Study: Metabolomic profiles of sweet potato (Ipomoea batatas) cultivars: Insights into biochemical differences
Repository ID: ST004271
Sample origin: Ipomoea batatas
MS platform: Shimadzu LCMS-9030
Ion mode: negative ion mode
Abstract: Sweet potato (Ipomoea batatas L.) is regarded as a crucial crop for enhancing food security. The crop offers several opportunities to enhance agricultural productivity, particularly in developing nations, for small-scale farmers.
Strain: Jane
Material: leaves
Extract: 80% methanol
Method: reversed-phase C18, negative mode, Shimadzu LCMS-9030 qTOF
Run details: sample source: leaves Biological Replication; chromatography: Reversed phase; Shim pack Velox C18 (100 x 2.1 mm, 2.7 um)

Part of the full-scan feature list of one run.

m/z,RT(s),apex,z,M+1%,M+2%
375.0310,98,2.2e3,-,-,-
353.2001,98,2.1e3,-,-,-
404.0842,99,1.2e3,-,-,-
400.0525,99,1.1e3,-,-,-
447.1151,99,2.3e3,-,-,-
353.2075,99,2.4e3,-,-,-
299.0774,100,1.7e3,-,-,-
342.0916,101,3.9e3,-,-,-
383.0622,101,1.9e3,-,-,-
374.0368,101,1.3e3,-,-,-
343.0954,104,1.2e3,-,-,-
461.1310,104,2.7e3,1,27,-
219.0509,105,2.2e3,-,-,-
238.0719,108,1.1e3,-,-,-
503.1413,116,1.7e3,-,-,-
534.1344,120,1.8e3,-,-,-
459.1511,120,1.1e3,-,-,-
405.0599,120,2.1e3,-,-,-
343.1024,120,1.8e3,-,-,-
334.0702,120,1.6e3,-,-,-
344.1001,121,1.7e3,-,-,-
427.0650,123,2.9e3,-,-,-
405.0832,124,3.3e3,-,-,-
395.0547,124,1.3e3,-,-,-
360.0809,124,2.7e3,-,-,-
339.1301,125,1.6e3,-,-,-
179.0348,128,1.3e3,-,-,-
340.0759,128,2.0e3,-,-,-
177.0189,130,1.5e3,-,-,-
377.0654,130,1.6e3,-,-,-
407.0632,131,2.3e3,-,-,-
402.0681,132,1.0e3,-,-,-
355.0942,133,1.4e3,-,-,-
438.0711,133,1.3e3,-,-,-
727.1952,134,2.4e3,1,34,-
421.0756,135,1.6e3,-,-,-
707.1838,135,1.2e3,-,-,-
375.0700,135,3.4e3,1,24,-
403.1614,136,1.7e3,-,-,-
411.0468,137,1.2e3,-,-,-
391.0651,137,1.2e3,-,-,-
427.0415,138,1.1e3,-,-,-
437.0705,138,3.0e3,-,-,-
285.0436,138,1.1e3,-,-,-
353.1989,138,1.4e3,-,-,-
207.0509,139,4.0e3,-,-,-
370.0864,139,3.6e3,-,-,-
409.0756,140,1.9e3,-,-,-
633.1502,141,1.2e3,-,-,-
299.0777,145,1.1e3,-,-,-
445.1357,145,1.5e3,-,-,-
343.0979,146,1.2e3,-,-,-
313.0931,149,1.3e3,-,-,-
705.1683,149,1.4e3,-,-,-
332.0590,149,1.3e3,-,-,-
389.0883,151,1.2e3,-,-,-
175.0610,151,1.1e3,-,-,-
343.0995,151,1.2e3,-,-,-
174.9557,153,1.2e3,-,-,-
126.9045,155,2.5e3,-,-,-
399.0937,155,2.3e3,-,-,-
112.9852,158,1.1e3,-,-,-
395.0986,158,3.1e3,-,-,-
461.0705,161,2.5e3,-,-,-
417.1039,162,1.4e3,-,-,-
440.0919,163,2.7e3,1,30,-
343.1022,170,2.3e3,-,-,-
539.1090,170,1.5e3,-,-,-
353.1456,170,1.3e3,-,-,-
409.0754,172,3.1e3,1,19,-
342.0913,172,3.5e3,-,-,-
353.5843,175,1.1e3,-,-,-
353.3355,175,1.1e3,-,-,-
353.1977,175,1.6e3,-,-,-
422.0789,176,3.4e3,-,-,-
443.0578,176,2.3e3,-,-,-
411.0468,176,2.9e3,1,27,36
437.0428,176,1.9e3,-,-,-
353.2216,176,3.4e3,-,-,-
353.5913,176,1.6e3,-,-,-
533.1304,177,1.1e3,-,-,-
751.1484,177,1.8e3,-,-,-
353.3975,177,1.2e3,2,57,-
586.0427,178,1.7e3,-,-,-
708.5328,178,1.0e3,-,-,-
707.4795,178,1.3e3,-,-,-
717.1661,178,2.2e3,-,-,-
707.5779,178,1.2e3,-,-,-
709.3364,178,1.1e3,-,-,-
707.3470,178,3.7e3,-,-,-
707.9682,178,2.1e3,-,-,-
452.0054,178,2.0e3,-,-,-
708.3971,178,1.4e3,-,-,-
707.4599,179,1.8e3,-,-,-
353.3671,179,1.2e3,-,-,-
708.4643,180,1.8e3,-,-,-
729.3405,180,1.8e3,-,-,-
708.3700,180,3.9e3,-,-,-
708.3200,180,2.3e3,-,-,-
696.1876,180,2.1e3,1,34,-
707.5419,180,1.5e3,2,85,-
708.6329,180,1.4e3,-,-,-
353.5775,180,1.1e3,-,-,-
191.1373,180,2.0e3,-,-,-
353.6549,180,1.8e3,-,-,-
353.7255,180,1.6e3,-,-,-
707.7962,180,1.1e3,-,-,-
709.3072,180,1.7e3,-,-,-
353.6778,180,1.3e3,3,65,-
707.7350,180,1.1e3,-,-,-
708.1327,181,1.9e3,-,-,-
707.8881,181,1.1e3,-,-,-
473.0403,181,2.1e3,-,-,-
391.0453,181,1.3e3,-,-,-
708.4524,181,1.6e3,-,-,-
707.8159,181,1.3e3,-,-,-
707.7746,181,1.3e3,-,-,-
729.3051,182,1.5e3,-,-,-
353.7905,182,1.4e3,-,-,-
531.1150,182,1.2e3,-,-,-
443.0835,182,3.1e3,-,-,-
708.0114,182,1.7e3,2,69,-
353.6503,182,1.1e3,-,-,-
708.0292,183,2.3e3,-,-,-
353.9462,183,1.5e3,-,-,-
708.0974,183,1.2e3,-,-,-
353.6565,183,2.0e3,-,-,-
709.3336,183,1.3e3,-,-,-
353.9213,183,1.2e3,-,-,-
353.4024,183,1.1e3,-,-,-
354.0544,183,1.1e3,-,-,-
707.6043,183,1.0e3,3,177,-
707.6748,183,1.0e3,-,-,-
707.9882,183,1.7e3,-,-,-
708.4682,183,2.1e3,-,-,-
465.0715,183,1.4e3,-,-,-
708.4088,184,1.8e3,-,-,-
708.0859,184,1.4e3,-,-,-
708.8016,184,1.2e3,-,-,-
707.5492,184,1.4e3,3,115,-
353.6782,185,1.3e3,-,-,-
707.4927,185,4.0e3,-,-,-
707.9316,185,2.0e3,-,-,-
708.5877,185,1.3e3,-,-,-
353.4429,185,1.2e3,-,-,-
353.5967,185,2.1e3,-,-,-
407.0075,185,1.3e3,-,-,-
353.6576,185,2.1e3,-,-,-
707.6477,186,1.6e3,-,-,-
708.1305,186,2.1e3,-,-,-
707.5212,186,1.5e3,2,113,-
389.0645,186,1.4e3,-,-,-
708.4013,186,3.3e3,-,-,-
709.3205,186,2.2e3,-,-,-
353.7599,186,1.5e3,-,-,-
708.4661,186,2.4e3,-,-,-
353.0121,187,3.9e3,-,-,-
709.4936,187,2.1e3,-,-,-
353.6387,187,2.1e3,-,-,-
707.8285,187,1.9e3,-,-,-
355.2304,187,1.2e3,-,-,-
495.9937,187,1.1e3,-,-,-
707.8513,187,2.1e3,-,-,-
354.3445,187,2.0e3,-,-,-
707.4134,187,1.4e3,-,-,-
709.3396,187,1.6e3,-,-,-
707.9922,187,3.3e3,-,-,-
191.1386,187,2.1e3,-,-,-
709.3065,187,1.4e3,-,-,-
353.3627,188,2.2e3,-,-,-
708.6377,188,1.8e3,-,-,-
435.0702,188,4.2e3,-,-,-
353.7875,188,2.0e3,-,-,-
708.9919,188,3.1e3,1,31,-
707.9062,188,2.2e3,-,-,-
353.5785,188,1.8e3,-,-,-
707.1113,188,1.3e3,-,-,-
556.5925,188,1.2e3,-,-,-
708.6762,188,1.2e3,-,-,-
355.1793,188,1.1e3,-,-,-
709.1208,188,2.8e3,-,-,-
708.8033,188,2.2e3,1,34,-
353.3302,189,2.6e3,-,-,-
353.6995,189,2.1e3,-,-,-
367.0674,189,2.0e3,-,-,-
354.3894,189,1.9e3,-,-,-
354.3659,189,1.7e3,-,-,-
354.0528,189,1.6e3,-,-,-
711.1941,189,2.5e3,-,-,-
354.4104,189,1.9e3,-,-,-
353.9888,189,1.6e3,-,-,-
354.4836,189,1.4e3,-,-,-
709.5358,189,1.7e3,-,-,-
354.6596,189,1.0e3,2,35,-
708.3097,189,3.1e3,-,-,-
730.3476,189,1.4e3,-,-,-
709.9147,189,1.3e3,-,-,-
933.1721,189,1.0e3,-,-,-
353.5547,190,3.0e3,-,-,-
732.1727,190,2.1e3,-,-,-
